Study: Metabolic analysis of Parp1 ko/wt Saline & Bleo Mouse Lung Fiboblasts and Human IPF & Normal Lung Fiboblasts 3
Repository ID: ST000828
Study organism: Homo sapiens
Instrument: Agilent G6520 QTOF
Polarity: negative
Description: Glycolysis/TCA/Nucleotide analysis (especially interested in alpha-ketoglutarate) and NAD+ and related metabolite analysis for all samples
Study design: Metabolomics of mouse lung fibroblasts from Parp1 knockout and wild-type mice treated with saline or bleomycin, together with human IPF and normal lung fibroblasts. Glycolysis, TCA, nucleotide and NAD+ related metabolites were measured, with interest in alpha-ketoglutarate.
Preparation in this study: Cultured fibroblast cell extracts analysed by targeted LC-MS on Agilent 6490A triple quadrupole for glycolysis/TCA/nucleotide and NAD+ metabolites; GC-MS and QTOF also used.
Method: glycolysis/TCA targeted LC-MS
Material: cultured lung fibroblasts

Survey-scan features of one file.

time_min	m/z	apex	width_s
0.17	332.912	7.0e2	11
0.19	171.101	1.1e3	59
0.19	329.921	4.7e2	18
0.21	201.035	6.0e2	24
0.22	115.038	6.3e2	14
0.24	299.005	1.1e3	11
0.27	129.090	1.1e3	20
0.29	785.976	1.0e3	8
0.31	593.979	1.3e3	9
0.31	469.945	1.1e3	6
0.31	262.061	1.0e3	8
0.31	345.008	9.5e2	12
0.31	883.000	9.2e2	7
0.31	303.229	9.1e2	13
0.31	976.004	9.0e2	6
0.31	503.965	8.8e2	10
0.31	417.071	8.7e2	49
0.31	181.007	8.4e2	6
0.31	279.231	6.8e2	18
0.31	984.993	6.8e2	12
0.31	867.003	6.7e2	12
0.31	469.014	6.1e2	10
0.31	1006.985	5.6e2	10
0.31	1090.027	5.5e2	6
0.31	1092.141	5.4e2	7
0.31	1010.018	5.2e2	22
0.31	209.065	5.1e2	12
0.31	692.972	5.1e2	11
0.34	259.922	5.6e2	22
0.36	183.001	1.0e3	5
0.36	999.025	8.9e2	13
0.36	113.022	7.4e2	13
0.36	345.013	7.0e2	8
0.36	116.072	5.7e2	59
0.44	235.182	7.2e2	9
0.44	449.095	6.6e2	14
0.44	151.048	5.0e2	25
0.46	332.917	7.5e2	28
0.46	165.040	5.0e2	11
0.47	185.151	5.0e2	26
